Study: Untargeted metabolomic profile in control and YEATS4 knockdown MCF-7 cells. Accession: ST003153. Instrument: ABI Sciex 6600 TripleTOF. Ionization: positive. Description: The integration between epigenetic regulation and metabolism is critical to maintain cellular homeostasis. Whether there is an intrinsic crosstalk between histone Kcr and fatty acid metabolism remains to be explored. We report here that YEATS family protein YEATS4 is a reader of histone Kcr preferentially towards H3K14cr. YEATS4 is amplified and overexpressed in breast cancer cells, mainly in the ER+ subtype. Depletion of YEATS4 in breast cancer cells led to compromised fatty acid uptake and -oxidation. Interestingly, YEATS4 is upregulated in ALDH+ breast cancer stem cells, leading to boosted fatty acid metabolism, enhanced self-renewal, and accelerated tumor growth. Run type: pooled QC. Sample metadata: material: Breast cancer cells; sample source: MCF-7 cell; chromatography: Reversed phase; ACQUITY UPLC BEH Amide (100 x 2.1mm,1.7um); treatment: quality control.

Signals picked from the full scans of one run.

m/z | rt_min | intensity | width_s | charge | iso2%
300.167 | 6.67 | 2.4e3 | 10 | - | -
187.077 | 6.67 | 2.2e3 | 4 | - | -
1003.234 | 6.67 | 2.2e3 | 3 | - | -
514.280 | 6.67 | 1.9e3 | 4 | 1 | -
1001.226 | 6.67 | 1.5e3 | 4 | - | -
375.130 | 6.69 | 8.4e3 | 4 | - | -
331.089 | 6.69 | 4.6e3 | 4 | - | -
225.215 | 6.69 | 3.8e3 | 17 | - | -
487.307 | 6.69 | 3.5e3 | 4 | - | -
474.276 | 6.70 | 1.2e4 | 3 | - | -
458.291 | 6.70 | 7.7e3 | 4 | 1 | -
447.239 | 6.70 | 2.5e3 | 4 | - | -
693.333 | 6.70 | 1.7e3 | 3 | - | -
396.156 | 6.71 | 8.1e3 | 4 | - | -
132.070 | 6.71 | 6.1e3 | 5 | - | -
387.168 | 6.71 | 5.3e3 | 4 | - | -
671.351 | 6.71 | 5.0e3 | 4 | 1 | -
1053.480 | 6.71 | 4.7e3 | 4 | 1 | -
246.117 | 6.71 | 3.8e3 | 2 | - | -
374.230 | 6.71 | 3.5e3 | 4 | - | -
740.388 | 6.71 | 3.1e3 | 3 | 1 | -
578.325 | 6.71 | 2.9e3 | 4 | - | -
323.114 | 6.71 | 2.1e3 | 14 | - | -
362.098 | 6.71 | 2.0e3 | 4 | - | -
344.079 | 6.72 | 1.5e4 | 3 | - | -
112.053 | 6.72 | 6.5e3 | 3 | - | -
338.080 | 6.72 | 5.6e3 | 3 | - | -
292.114 | 6.72 | 3.1e3 | 6 | - | -
495.120 | 6.72 | 3.0e3 | 3 | - | -
403.209 | 6.72 | 2.7e3 | 3 | - | -
550.147 | 6.72 | 1.7e3 | 5 | - | -
391.200 | 6.73 | 6.4e3 | 4 | - | -
452.062 | 6.73 | 5.9e3 | 3 | - | -
410.006 | 6.73 | 5.5e3 | 3 | - | -
272.098 | 6.73 | 3.3e3 | 3 | - | -
304.072 | 6.73 | 2.9e3 | 7 | - | -
439.235 | 6.73 | 2.0e3 | 3 | - | -
172.972 | 6.73 | 1.9e3 | 4 | - | -
504.044 | 6.73 | 1.9e3 | 4 | - | -
370.066 | 6.75 | 1.3e4 | 3 | - | -
521.122 | 6.75 | 6.4e3 | 4 | 1 | -
410.010 | 6.75 | 4.5e3 | 5 | - | -
556.296 | 6.75 | 4.0e3 | 5 | 2 | -
252.117 | 6.75 | 3.9e3 | 6 | - | -
113.003 | 6.75 | 3.8e3 | 6 | - | -
119.039 | 6.75 | 3.2e3 | 11 | - | -
857.491 | 6.75 | 3.2e3 | 3 | 2 | -
412.005 | 6.75 | 3.1e3 | 3 | - | -
492.212 | 6.75 | 2.8e3 | 3 | - | -
136.926 | 6.75 | 2.7e3 | 3 | - | -
418.220 | 6.75 | 2.2e3 | 3 | - | -
587.146 | 6.75 | 2.1e3 | 3 | - | -
251.134 | 6.75 | 1.9e3 | 20 | - | -
374.083 | 6.75 | 1.9e3 | 3 | - | -
744.037 | 6.75 | 1.7e3 | 3 | - | -
282.129 | 6.76 | 9.8e3 | 4 | - | -
695.161 | 6.76 | 9.4e3 | 3 | 1 | -
412.153 | 6.76 | 7.1e3 | 6 | - | -
431.088 | 6.76 | 6.2e3 | 3 | - | -
694.157 | 6.76 | 5.7e3 | 3 | - | -
977.178 | 6.76 | 4.5e3 | 6 | 1 | -
191.074 | 6.76 | 3.6e3 | 4 | - | -
251.132 | 6.76 | 3.1e3 | 7 | - | -
386.035 | 6.76 | 2.1e3 | 9 | - | -
341.195 | 6.76 | 1.9e3 | 18 | - | -
471.170 | 6.76 | 1.7e3 | 5 | - | -
536.187 | 6.76 | 1.6e3 | 19 | - | -
425.219 | 6.76 | 1.6e3 | 5 | - | -
363.201 | 6.77 | 1.4e4 | 3 | 1 | -
347.018 | 6.77 | 5.7e3 | 9 | - | -
741.154 | 6.77 | 4.4e3 | 6 | - | -
915.214 | 6.77 | 4.0e3 | 5 | 1 | 20
471.165 | 6.77 | 1.9e3 | 7 | - | -
889.240 | 6.77 | 1.6e3 | 3 | 1 | -
811.202 | 6.78 | 1.4e4 | 3 | 1 | 12
427.009 | 6.78 | 8.2e3 | 4 | - | -
831.027 | 6.78 | 5.4e3 | 4 | 1 | 13
572.090 | 6.78 | 3.6e3 | 4 | 1 | 12
1156.124 | 6.78 | 2.8e3 | 4 | - | -
213.024 | 6.78 | 2.8e3 | 4 | - | -
274.982 | 6.78 | 2.6e3 | 3 | - | -
421.079 | 6.78 | 2.3e3 | 3 | - | -
389.170 | 6.78 | 1.8e3 | 3 | - | -
646.066 | 6.79 | 1.4e4 | 5 | 1 | 10
325.056 | 6.79 | 1.1e4 | 4 | - | -
98.062 | 6.79 | 8.0e3 | 4 | - | -
1029.165 | 6.79 | 7.2e3 | 3 | - | -
109.032 | 6.79 | 7.0e3 | 4 | - | -
97.031 | 6.79 | 6.2e3 | 4 | - | -
752.104 | 6.79 | 3.8e3 | 4 | 1 | -
610.270 | 6.79 | 3.7e3 | 4 | 1 | -
114.058 | 6.79 | 2.4e3 | 5 | - | -
1050.088 | 6.79 | 2.0e3 | 4 | - | -
606.246 | 6.79 | 1.9e3 | 6 | - | -
150.060 | 6.79 | 1.9e3 | 3 | - | -
1034.120 | 6.80 | 4.3e3 | 5 | 1 | 23
127.043 | 6.81 | 6.7e3 | 5 | - | -
108.047 | 6.81 | 5.4e3 | 3 | - | -
551.171 | 6.82 | 3.1e3 | 6 | - | -
80.052 | 6.82 | 2.8e3 | 8 | - | -
780.134 | 6.82 | 2.8e3 | 3 | 1 | -
262.114 | 6.82 | 2.6e3 | 4 | - | -
339.155 | 6.82 | 2.5e3 | 4 | - | -
818.088 | 6.82 | 1.7e3 | 3 | - | -
68.051 | 6.82 | 1.6e3 | 3 | - | -
1068.166 | 6.83 | 1.1e4 | 3 | - | -
470.162 | 6.83 | 9.0e3 | 19 | - | -
80.975 | 6.83 | 6.5e3 | 7 | - | -
488.257 | 6.83 | 4.3e3 | 3 | - | -
655.102 | 6.83 | 3.5e3 | 3 | - | -
652.078 | 6.83 | 2.7e3 | 3 | - | -
83.013 | 6.83 | 2.5e3 | 9 | - | -
441.188 | 6.83 | 1.8e3 | 10 | - | -
380.719 | 6.83 | 1.8e3 | 3 | - | -
825.422 | 6.83 | 1.5e3 | 8 | - | -
323.118 | 6.84 | 1.7e3 | 9 | - | -
437.558 | 6.84 | 1.7e3 | 4 | - | -
987.177 | 6.84 | 1.6e3 | 3 | - | -
1011.224 | 6.85 | 1.5e4 | 4 | 1 | 18
683.116 | 6.85 | 6.7e3 | 4 | 2 | -
662.101 | 6.85 | 5.9e3 | 4 | 1 | -
195.010 | 6.85 | 5.8e3 | 11 | - | -
317.206 | 6.85 | 4.7e3 | 6 | - | -
1006.705 | 6.85 | 4.5e3 | 4 | 2 | -
444.107 | 6.85 | 4.1e3 | 4 | - | -
724.115 | 6.85 | 3.8e3 | 5 | - | -
250.101 | 6.85 | 3.5e3 | 3 | - | -
859.508 | 6.85 | 3.3e3 | 3 | - | -
836.164 | 6.85 | 3.1e3 | 4 | 1 | -
334.079 | 6.85 | 3.0e3 | 6 | - | -
645.329 | 6.85 | 2.9e3 | 3 | 2 | -
725.116 | 6.85 | 2.8e3 | 3 | - | -
747.370 | 6.85 | 2.8e3 | 3 | 2 | -
529.086 | 6.85 | 2.7e3 | 5 | - | -
769.627 | 6.85 | 2.4e3 | 4 | - | -
544.260 | 6.85 | 2.3e3 | 4 | - | -
622.094 | 6.85 | 2.1e3 | 4 | - | -
720.332 | 6.85 | 1.9e3 | 4 | - | -
192.039 | 6.85 | 1.9e3 | 19 | - | -
659.869 | 6.85 | 1.7e3 | 7 | 2 | -
860.009 | 6.85 | 1.5e3 | 4 | - | -
546.046 | 6.85 | 1.5e3 | 6 | - | -
675.131 | 6.86 | 6.7e3 | 4 | 2 | -
702.099 | 6.86 | 6.1e3 | 4 | 1 | -
769.128 | 6.86 | 5.6e3 | 5 | - | -
517.287 | 6.86 | 4.9e3 | 3 | 1 | -
858.148 | 6.86 | 4.3e3 | 4 | - | -
768.409 | 6.86 | 3.9e3 | 4 | 1 | -
1014.685 | 6.86 | 3.9e3 | 4 | 2 | -
619.286 | 6.86 | 3.7e3 | 3 | - | -
752.062 | 6.86 | 3.2e3 | 4 | - | -
307.089 | 6.86 | 2.7e3 | 8 | - | -
152.075 | 6.86 | 2.6e3 | 6 | - | -
761.143 | 6.86 | 2.5e3 | 3 | - | -
567.150 | 6.86 | 2.4e3 | 4 | - | -
342.180 | 6.86 | 2.1e3 | 6 | - | -
767.125 | 6.86 | 2.0e3 | 5 | - | -
331.562 | 6.86 | 1.9e3 | 5 | - | -
554.099 | 6.86 | 1.9e3 | 3 | - | -
408.122 | 6.86 | 1.8e3 | 4 | - | -
844.152 | 6.86 | 1.7e3 | 5 | - | -
577.043 | 6.86 | 1.6e3 | 4 | - | -
234.096 | 6.87 | 1.4e4 | 7 | 1 | -
687.127 | 6.87 | 7.7e3 | 5 | 1 | 15
357.069 | 6.87 | 5.4e3 | 3 | - | -
397.181 | 6.87 | 4.4e3 | 9 | 1 | -
427.064 | 6.87 | 4.1e3 | 7 | - | -
734.334 | 6.87 | 4.0e3 | 4 | 1 | -
492.214 | 6.87 | 3.9e3 | 4 | - | -
561.329 | 6.87 | 3.8e3 | 2 | - | -
429.170 | 6.87 | 2.5e3 | 5 | - | -
1033.204 | 6.87 | 2.5e3 | 5 | 1 | -
573.236 | 6.87 | 2.4e3 | 4 | 1 | -
185.083 | 6.87 | 2.4e3 | 5 | - | -
690.141 | 6.87 | 2.3e3 | 5 | 1 | -
387.216 | 6.87 | 2.1e3 | 3 | - | -
874.110 | 6.87 | 2.1e3 | 5 | - | -
274.112 | 6.87 | 2.0e3 | 5 | - | -
581.044 | 6.87 | 1.9e3 | 6 | - | -
371.069 | 6.87 | 1.9e3 | 6 | - | -
385.143 | 6.87 | 1.8e3 | 20 | - | -
239.159 | 6.87 | 1.6e3 | 5 | - | -
346.065 | 6.87 | 1.6e3 | 5 | - | -
949.028 | 6.87 | 1.5e3 | 4 | - | -
564.074 | 6.88 | 1.1e4 | 6 | - | -
801.477 | 6.88 | 7.5e3 | 3 | 1 | -
768.123 | 6.88 | 6.1e3 | 6 | - | -
133.065 | 6.88 | 5.5e3 | 4 | - | -
568.209 | 6.88 | 5.1e3 | 4 | - | -
375.202 | 6.88 | 3.7e3 | 3 | - | -
307.093 | 6.88 | 3.5e3 | 6 | - | -
265.121 | 6.88 | 2.6e3 | 18 | - | -
365.151 | 6.88 | 2.4e3 | 8 | 1 | -
169.139 | 6.88 | 2.3e3 | 41 | - | -
280.106 | 6.88 | 2.3e3 | 19 | - | -
210.974 | 6.88 | 1.8e3 | 8 | - | -
399.161 | 6.88 | 1.7e3 | 5 | - | -
374.111 | 6.88 | 1.6e3 | 4 | - | -
529.240 | 6.88 | 1.6e3 | 3 | - | -
178.076 | 6.88 | 1.6e3 | 8 | - | -
